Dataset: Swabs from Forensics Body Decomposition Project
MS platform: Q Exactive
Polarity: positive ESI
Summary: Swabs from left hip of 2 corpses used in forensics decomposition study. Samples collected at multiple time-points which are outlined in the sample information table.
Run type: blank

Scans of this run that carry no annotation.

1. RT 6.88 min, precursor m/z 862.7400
200.237|8
283.263|16
284.266|3
297.278|93
298.282|19
311.294|100
312.297|22
325.309|9
862.735|4

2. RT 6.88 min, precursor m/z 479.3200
98.985|93
100.989|5
116.996|3
124.938|26
311.135|12
312.144|3
479.323|100

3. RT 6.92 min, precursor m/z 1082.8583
85.102|3
89.060|4
95.086|3
97.102|2
283.263|8
297.278|87
298.282|16
311.294|100
312.297|20
325.310|6
339.325|3
1082.867|3

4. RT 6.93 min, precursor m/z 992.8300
81.070|3
95.086|3
283.263|10
297.278|29
311.294|100
312.297|15
339.325|70
340.329|17
367.356|7
368.360|2
992.832|4

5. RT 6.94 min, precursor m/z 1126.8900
81.071|3
83.087|2
89.061|3
95.086|4
97.103|2
117.093|3
133.087|2
283.263|15
284.271|4
297.278|77
298.282|17
311.243|3
311.294|100
312.297|28
313.306|3
325.309|9
339.325|12
340.329|8

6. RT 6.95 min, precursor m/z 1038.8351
81.070|3
83.086|2
89.060|3
95.086|3
98.984|3
283.263|6
297.278|96
298.282|18
311.294|100
312.298|21
325.311|4
1038.845|5

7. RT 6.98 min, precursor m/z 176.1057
82.053|22
83.061|4
86.024|3
93.045|7
94.053|11
95.061|18
97.076|3
108.069|7
109.040|3
110.072|3
120.056|3
122.071|5
134.071|46
135.079|100
136.074|3
136.086|10
137.082|3
148.087|3
149.082|3
153.090|5
161.082|8
176.106|62

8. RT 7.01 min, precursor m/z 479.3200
98.985|53
100.990|3
116.996|2
124.938|27
142.950|3
200.240|2
311.136|12
312.142|1
479.323|100

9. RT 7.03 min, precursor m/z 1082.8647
83.086|2
89.060|3
95.086|3
283.263|9
297.278|95
298.282|18
311.294|100
312.297|21
325.309|8
339.326|3
1082.867|3

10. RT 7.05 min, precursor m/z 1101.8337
117.091|1
311.294|3
312.297|3
313.300|2
314.303|1
817.564|3
818.565|2
1101.835|100

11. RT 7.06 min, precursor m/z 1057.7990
93.071|1
98.985|2
200.237|5
270.319|1
311.299|2
312.297|4
313.305|1
773.540|3
774.557|2
1057.809|100

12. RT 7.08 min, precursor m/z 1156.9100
81.070|2
89.060|3
95.086|3
283.263|100
284.266|16
311.294|98
312.297|21
1156.896|2

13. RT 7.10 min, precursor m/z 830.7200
87.044|2
101.060|8
115.075|2
117.091|5
175.133|3
283.263|79
284.266|15
311.294|100
312.297|24

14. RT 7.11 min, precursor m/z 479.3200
98.985|39
100.990|2
124.938|25
142.950|2
200.240|2
311.135|12
312.145|2
479.323|100

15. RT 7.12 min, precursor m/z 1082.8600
81.070|2
89.060|3
95.086|4
283.263|23
284.266|2
297.278|92
298.282|18
311.294|100
312.297|23
325.310|10
339.326|6
340.329|5
1082.865|4

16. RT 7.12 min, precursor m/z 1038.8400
81.071|2
85.102|2
89.060|4
95.086|3
283.263|11
297.278|84
298.282|17
311.294|100
312.297|17
325.310|6
1038.839|3

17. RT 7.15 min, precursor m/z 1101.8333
117.091|2
175.135|1
311.294|2
312.298|3
313.301|2
314.308|1
479.326|1
817.565|4
818.562|1
1101.835|100

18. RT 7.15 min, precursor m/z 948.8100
81.070|3
95.086|3
283.263|6
295.263|12
296.267|3
297.278|23
311.294|100
312.297|17
339.325|63
340.329|15
367.356|2
881.699|3
948.809|4

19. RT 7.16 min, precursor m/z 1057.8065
200.237|2
270.320|1
311.294|2
312.297|3
313.300|2
314.304|1
773.536|4
774.540|1
1057.809|100

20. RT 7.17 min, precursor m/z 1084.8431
255.231|11
283.263|100
284.266|19
297.278|8
298.282|5
311.294|20
312.297|8

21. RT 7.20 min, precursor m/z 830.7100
87.044|3
101.060|7
117.091|4
175.133|2
283.263|88
284.266|17
309.279|4
311.294|100
312.297|21

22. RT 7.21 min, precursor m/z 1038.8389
81.070|2
83.086|2
85.102|2
89.060|3
95.086|3
283.263|16
297.278|93
298.282|18
311.294|100
312.297|19
325.309|7
1038.839|3

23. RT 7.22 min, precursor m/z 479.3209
98.985|28
100.989|1
116.996|1
124.938|26
142.948|2
200.240|1
311.135|13
312.144|2
479.323|100

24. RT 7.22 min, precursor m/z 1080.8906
89.060|2
95.086|3
283.262|5
297.278|11
311.294|100
312.297|22
313.301|2
339.325|72
340.329|16
367.357|3
479.323|2
1080.885|3

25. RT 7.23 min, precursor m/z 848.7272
81.070|2
87.045|7
95.086|2
101.060|2
117.091|3
283.263|100
284.266|19
311.294|93
312.297|20
848.721|4

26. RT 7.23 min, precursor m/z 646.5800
81.032|4
87.045|10
99.081|3
115.076|19
117.091|28
124.939|10
157.124|2
175.133|15
200.237|37
201.243|2
233.178|9
262.254|2
264.271|3
283.268|19
284.269|4
291.219|4
311.140|7
311.294|18
312.302|4
399.257|2
479.323|100
480.328|28

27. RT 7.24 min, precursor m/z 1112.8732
81.070|2
89.060|3
95.086|3
283.263|100
284.266|18
311.294|99
312.297|21
1112.873|3

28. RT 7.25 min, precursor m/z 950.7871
81.070|3
83.086|2
95.086|3
97.102|2
109.101|2
283.263|5
297.278|93
298.282|20
311.294|100
312.297|27
313.301|3
325.309|5
339.325|9
340.328|8
950.788|5

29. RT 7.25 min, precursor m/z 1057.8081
200.240|1
311.294|2
312.297|3
313.300|2
314.309|1
773.538|3
774.539|1
1057.809|100

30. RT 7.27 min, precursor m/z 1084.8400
89.060|2
255.231|26
256.235|4
283.263|100
284.266|18
311.294|26
312.297|7
1084.852|2

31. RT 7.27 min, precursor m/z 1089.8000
81.071|1
93.071|1
95.087|1
98.985|1
113.078|1
283.266|1
311.299|1
353.750|1
457.348|2
479.327|1
606.821|1
833.572|1
992.284|1
1089.798|100

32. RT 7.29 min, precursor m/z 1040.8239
89.060|3
95.086|2
255.231|11
256.235|2
283.263|100
284.266|21
297.278|14
298.282|9
311.294|31
312.297|13
1040.825|3

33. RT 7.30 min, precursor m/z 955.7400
275.070|1
283.266|1
284.270|1
298.287|1
311.300|2
312.303|1
353.234|1
455.902|1
479.327|1
580.265|1
671.482|2
672.479|1
673.513|2
685.494|1
955.743|100

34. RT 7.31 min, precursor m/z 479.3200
98.985|28
100.990|2
124.938|26
142.948|2
200.239|1
311.135|13
312.144|2
479.323|100

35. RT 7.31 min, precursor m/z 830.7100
87.044|6
101.060|13
115.077|3
117.091|8
175.135|3
283.263|51
284.266|9
309.278|22
310.283|6
311.243|4
311.261|4
311.294|100
312.298|17
830.706|3

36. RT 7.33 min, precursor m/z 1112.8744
89.060|3
95.086|3
283.263|100
284.266|18
311.294|97
312.297|19
1112.874|3

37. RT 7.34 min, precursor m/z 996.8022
89.060|3
255.231|10
283.263|100
284.266|19
297.278|6
298.282|4
311.294|32
312.297|9
996.797|3

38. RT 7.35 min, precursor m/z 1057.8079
311.293|1
312.297|2
313.300|1
314.303|1
773.537|4
774.539|2
1057.809|100

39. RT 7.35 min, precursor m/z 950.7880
95.086|3
283.263|7
297.278|95
298.282|19
311.294|100
312.297|25
313.300|2
325.310|3
339.325|7
340.329|5
950.786|4

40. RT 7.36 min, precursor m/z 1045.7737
81.032|1
117.093|2
284.270|2
480.326|1
789.537|2
790.552|1
1045.777|100

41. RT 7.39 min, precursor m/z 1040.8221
89.060|3
95.086|2
255.231|26
256.235|4
283.263|100
284.266|20
297.278|15
298.282|11
311.294|43
312.297|16
313.300|3
1040.824|3

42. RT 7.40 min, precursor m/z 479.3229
98.985|24
100.990|1
124.938|26
142.948|2
311.135|12
312.144|2
479.323|100

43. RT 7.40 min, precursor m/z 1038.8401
81.070|2
89.060|3
95.086|3
255.231|10
283.263|41
284.266|2
297.278|91
298.282|16
311.294|100
312.297|19
325.310|9
1038.837|4

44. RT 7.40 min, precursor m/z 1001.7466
98.985|2
270.320|1
283.267|1
284.271|1
285.274|1
479.333|1
745.504|3
746.507|1
1001.748|100

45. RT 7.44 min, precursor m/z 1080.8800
81.070|2
85.102|2
89.060|2
95.086|3
283.262|8
311.294|100
312.297|30
313.301|3
339.325|76
340.328|17
367.357|6
368.362|2
479.322|3
1013.791|2
1080.885|5

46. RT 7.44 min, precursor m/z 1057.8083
311.293|1
312.297|2
313.300|1
314.303|1
773.537|3
774.540|2
1057.809|100

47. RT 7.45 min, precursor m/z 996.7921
89.060|2
255.231|16
256.235|3
283.263|100
284.266|19
297.278|3
298.281|2
311.294|23
312.297|6
996.793|3

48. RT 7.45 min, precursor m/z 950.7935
81.070|3
89.060|2
95.086|4
97.102|2
255.232|4
283.263|44
297.278|88
298.282|17
311.294|100
312.297|26
313.300|2
325.310|4
339.325|11
340.329|10
341.334|2
950.788|5

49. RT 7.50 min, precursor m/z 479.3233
98.985|23
100.990|1
124.938|24
142.948|3
200.240|1
311.135|12
312.139|2
479.323|100

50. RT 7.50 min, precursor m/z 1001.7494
98.986|1
270.319|1
283.267|1
284.271|1
285.272|1
479.331|1
745.504|2
746.531|1
1001.752|100

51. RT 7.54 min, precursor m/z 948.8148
81.070|2
95.086|3
283.263|7
297.278|17
311.294|100
312.297|18
339.325|76
340.329|19
367.356|6
948.811|3

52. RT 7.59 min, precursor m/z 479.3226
98.985|21
124.938|25
142.950|2
200.238|1
311.135|11
312.144|2
479.323|100

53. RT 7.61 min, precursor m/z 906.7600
81.071|3
95.086|3
255.231|8
270.315|2
271.319|2
283.263|77
297.278|92
298.282|20
311.294|100
312.297|19
325.310|4
906.759|4

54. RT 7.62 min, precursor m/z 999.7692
98.985|1
283.268|1
311.295|1
312.298|1
313.305|1
715.491|1
729.510|1
730.522|1
999.766|100

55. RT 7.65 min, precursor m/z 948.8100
81.070|2
89.060|2
95.086|3
99.081|2
157.122|5
283.263|9
297.278|23
311.294|100
312.297|19
339.325|73
340.329|16
367.357|7
948.805|3

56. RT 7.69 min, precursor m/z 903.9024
200.237|24
201.241|3
270.315|100
271.319|19

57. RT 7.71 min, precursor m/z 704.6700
186.222|2
270.315|100
271.318|22

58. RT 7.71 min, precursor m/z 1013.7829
479.322|1
729.510|3
730.516|1
1013.783|100

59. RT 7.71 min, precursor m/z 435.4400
98.985|18
200.237|100
201.240|14
270.315|14
271.318|3

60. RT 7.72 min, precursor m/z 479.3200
80.948|6
82.945|2
90.977|5
98.985|2
124.938|24
142.948|3
158.964|2
200.237|3
216.923|7
218.923|2
226.951|2
242.249|1
242.261|1
242.284|27
243.287|11
244.227|1
244.295|1
270.315|3
271.320|1
311.135|13
312.140|2
479.323|100

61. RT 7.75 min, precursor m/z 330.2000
83.061|8
124.087|79
125.071|5
125.091|5
148.087|12
165.113|72
166.097|19
166.117|6
207.124|100
208.127|13
226.878|2
230.140|8
231.123|2
244.889|5
266.873|7
284.884|5
308.899|4
330.204|2

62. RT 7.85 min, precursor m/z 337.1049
84.961|6
86.098|6
124.088|4
136.955|5
149.071|40
164.950|8
213.113|14
228.880|5
230.878|6
246.888|13
248.890|7
254.144|6
272.872|22
274.870|14
290.877|27
292.880|22
296.119|5
296.150|100
297.155|8
314.860|12
315.892|7
337.104|65

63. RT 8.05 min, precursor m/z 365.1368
80.082|5
84.109|5
84.961|8
85.042|5
90.977|57
144.835|5
220.936|11
266.913|8
289.837|8
292.841|6
310.852|6
319.163|7
338.807|8
338.844|6
343.162|6
365.135|100
